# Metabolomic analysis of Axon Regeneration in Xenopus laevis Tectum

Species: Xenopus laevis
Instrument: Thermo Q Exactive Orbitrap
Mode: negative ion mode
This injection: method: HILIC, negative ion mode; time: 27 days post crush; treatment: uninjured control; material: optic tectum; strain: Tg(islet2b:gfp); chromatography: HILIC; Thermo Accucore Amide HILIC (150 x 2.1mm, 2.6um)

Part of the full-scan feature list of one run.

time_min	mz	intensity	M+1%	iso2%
3.38	131.9893	8.2e3	-	-
3.38	126.9041	8.0e3	-	-
3.38	258.8193	8.0e3	-	-
3.38	312.9733	7.9e3	-	-
3.38	187.1003	7.9e3	-	-
3.38	142.9090	7.9e3	-	-
3.38	87.7126	7.3e3	-	-
3.38	104.9527	6.9e3	-	-
3.38	159.8445	6.9e3	-	-
3.38	144.0559	6.8e3	-	-
3.38	409.1918	6.8e3	-	-
3.38	192.0510	6.6e3	-	-
3.38	392.1867	6.5e3	-	-
3.38	253.8270	6.3e3	-	-
3.38	145.0497	6.3e3	-	-
3.38	146.9075	6.2e3	-	-
3.38	169.9282	6.1e3	-	-
3.38	150.0024	5.8e3	-	-
3.38	249.9420	5.8e3	-	-
3.38	211.0584	5.7e3	-	-
3.38	163.9877	5.5e3	-	-
3.38	75.0075	5.5e3	-	-
3.38	238.9317	5.4e3	-	-
3.38	126.9793	5.1e3	-	-
3.38	425.2048	4.9e3	-	-
3.38	156.8860	4.9e3	-	-
3.38	121.0285	4.8e3	-	-
3.38	165.8358	4.8e3	-	-
3.38	87.7111	4.5e3	-	-
3.38	382.1579	4.4e3	-	-
3.38	164.1016	4.4e3	-	-
3.38	208.8265	4.2e3	-	-
3.38	160.0067	4.1e3	-	-
3.38	256.8223	4.0e3	-	-
3.38	84.9571	3.8e3	-	-
3.38	140.9852	3.7e3	-	-
3.38	156.8729	3.0e3	-	-
3.40	209.8335	2.1e4	-	-
3.40	164.0040	2.0e4	-	-
3.40	298.9433	1.7e4	-	-
3.40	243.7553	1.7e4	-	-
3.40	131.0354	9.5e3	-	-
3.40	226.8013	6.9e3	-	-
3.40	121.9431	5.8e3	-	-
3.40	120.9269	5.4e3	-	-
3.40	432.0970	5.1e3	-	-
3.40	468.0779	4.4e3	-	-
3.40	993.3723	4.1e3	-	-
3.40	209.0039	4.1e3	-	-
3.40	262.1201	3.9e3	-	-
3.40	486.0686	3.7e3	-	-
3.41	197.8124	2.2e4	-	-
3.41	87.7086	5.1e3	-	-
3.41	203.8441	4.4e3	-	-
3.41	171.8312	3.8e3	-	-
3.45	80.9730	1.0e4	-	-
3.48	68.9945	5.2e4	-	-
3.48	300.0970	2.0e4	-	-
3.48	172.0268	1.1e4	-	-
3.48	172.0466	5.6e3	-	-
3.52	251.1152	5.5e3	-	-
3.54	328.1283	5.3e4	-	-
3.54	128.9586	4.8e4	-	-
3.54	135.9701	4.4e4	-	-
3.54	180.9726	4.1e4	-	-
3.54	159.8687	4.0e4	-	-
3.54	139.0010	3.8e4	-	-
3.54	144.9909	3.7e4	-	-
3.54	197.8028	3.4e4	-	-
3.54	314.1128	3.3e4	-	-
3.54	248.9607	2.3e4	-	-
3.54	219.0907	2.1e4	-	-
3.54	300.0316	2.1e4	-	-
3.54	151.0254	2.0e4	-	-
3.54	195.8058	2.0e4	-	-
3.54	209.0615	2.0e4	-	-
3.54	190.8941	1.8e4	-	-
3.54	105.0182	1.6e4	-	-
3.54	164.0040	1.6e4	-	-
3.54	140.9119	1.5e4	-	-
3.54	318.0876	1.4e4	-	-
3.54	158.0716	1.3e4	-	-
3.54	125.8993	1.3e4	-	-
3.54	170.8703	1.3e4	-	-
3.54	218.0880	1.2e4	-	-
3.54	199.7996	1.2e4	-	-
3.54	119.9460	1.2e4	-	-
3.54	129.9749	1.2e4	-	-
3.54	166.9151	1.2e4	-	-
3.54	248.9734	1.1e4	-	-
3.54	220.1001	1.1e4	-	-
3.54	384.1611	1.1e4	-	-
3.54	254.0124	9.0e3	-	-
3.54	286.0728	8.7e3	-	-
3.54	129.0184	8.7e3	-	-
3.54	234.9877	8.7e3	-	-
3.54	293.1764	8.3e3	-	-
3.54	144.9766	7.8e3	-	-
3.54	258.0539	7.7e3	-	-
3.54	142.9090	7.6e3	-	-
3.54	395.1760	7.5e3	-	-
3.54	261.1442	7.3e3	-	-
3.54	252.0145	7.3e3	-	-
3.54	145.9490	6.7e3	-	-
3.54	159.8446	6.6e3	-	-
3.54	118.0149	6.4e3	-	-
3.54	223.8495	6.4e3	-	-
3.54	170.9436	6.4e3	-	-
3.54	308.1717	5.4e3	-	-
3.54	215.1319	4.7e3	-	-
3.54	261.0996	4.5e3	-	-
3.54	110.8980	4.4e3	-	-
3.54	158.9778	4.3e3	-	-
3.54	132.0194	4.3e3	-	-
3.54	197.8169	4.3e3	-	-
3.54	148.9517	4.2e3	-	-
3.54	166.0039	4.2e3	-	-
3.54	223.0835	4.1e3	-	-
3.54	224.9826	3.8e3	-	-
3.54	301.1004	3.8e3	-	-
3.54	149.0099	3.6e3	-	-
3.54	71.5204	3.4e3	-	-
3.54	268.1824	3.3e3	-	-
3.54	165.9988	3.2e3	-	-
3.54	127.8963	3.1e3	-	-
3.54	222.8297	2.4e3	-	-
3.57	135.9700	2.5e4	-	-
3.57	87.7158	4.4e3	-	-
3.57	118.9914	2.5e3	-	-
3.59	353.0764	3.4e3	-	-
3.61	112.9968	2.2e3	-	-
3.62	164.0039	1.1e4	-	-
3.62	131.0353	6.3e3	-	-
3.62	121.0397	3.4e3	-	-
3.62	459.1769	3.3e3	-	-
3.62	211.9732	2.7e3	-	-
3.62	100.9032	2.2e3	-	-
3.64	128.9586	4.3e4	-	-
3.64	87.7140	4.5e3	-	-
3.64	172.0627	4.4e3	-	-
3.68	190.9967	3.5e3	-	-
3.71	144.9909	3.7e4	-	-
3.71	112.9823	2.1e4	-	-
3.71	208.0591	5.6e3	-	-
3.71	108.9345	3.5e3	-	-
3.73	84.0078	3.8e3	-	-
3.73	91.8758	2.2e3	-	-
3.76	107.9927	2.2e4	-	-
3.76	179.8617	7.1e3	-	-
3.76	245.9888	4.5e3	-	-
3.76	180.8130	4.4e3	-	-
3.76	100.9035	3.3e3	-	-
3.76	181.8602	2.7e3	-	-
3.76	201.1160	2.4e3	-	-
3.78	128.9586	4.9e4	-	-
3.78	156.0559	4.7e4	-	-
3.78	68.9944	4.7e4	-	-
3.78	300.0971	3.1e4	-	-
3.78	159.8686	2.9e4	-	-
3.78	194.9882	2.9e4	-	-
3.78	293.0896	2.8e4	-	-
3.78	236.0959	2.5e4	11	-
3.78	126.9349	2.3e4	-	-
3.78	202.8022	1.5e4	-	-
3.78	105.9593	1.5e4	-	-
3.78	125.8992	1.1e4	-	-
3.78	171.8314	1.0e4	-	-
3.78	288.0884	8.7e3	-	-
3.78	518.0749	7.7e3	-	-
3.78	296.9817	7.3e3	-	-
3.78	180.8780	7.2e3	-	-
3.78	286.0893	7.0e3	-	-
3.78	302.0917	5.7e3	-	-
3.78	87.7148	5.2e3	-	-
3.78	213.9823	4.9e3	-	-
3.78	131.0352	4.9e3	-	-
3.78	127.8963	4.8e3	-	-
3.78	595.3259	4.1e3	-	-
3.78	87.7173	4.0e3	-	-
3.78	87.7203	2.9e3	-	-
3.78	164.8326	2.8e3	-	-
3.78	359.1996	2.5e3	-	-
3.78	134.0463	2.3e3	-	-
3.80	150.0023	4.1e3	-	-
3.80	87.7182	3.6e3	-	-
3.80	165.9023	3.1e3	-	-
3.80	163.9074	2.8e3	-	-
3.83	197.8026	3.3e4	-	-
3.83	197.8116	2.6e4	-	-
3.83	195.8147	2.2e4	-	-
3.83	167.9311	2.0e4	-	-
3.83	169.8329	1.7e4	-	-
3.83	112.9865	1.5e4	-	-
3.83	132.8700	9.2e3	-	-
3.83	240.0047	7.3e3	-	-
3.83	294.0930	5.5e3	-	-
3.83	789.4458	5.2e3	-	-
3.83	144.9226	4.5e3	-	-
3.83	308.1715	4.2e3	-	-
3.83	425.2047	4.1e3	-	-
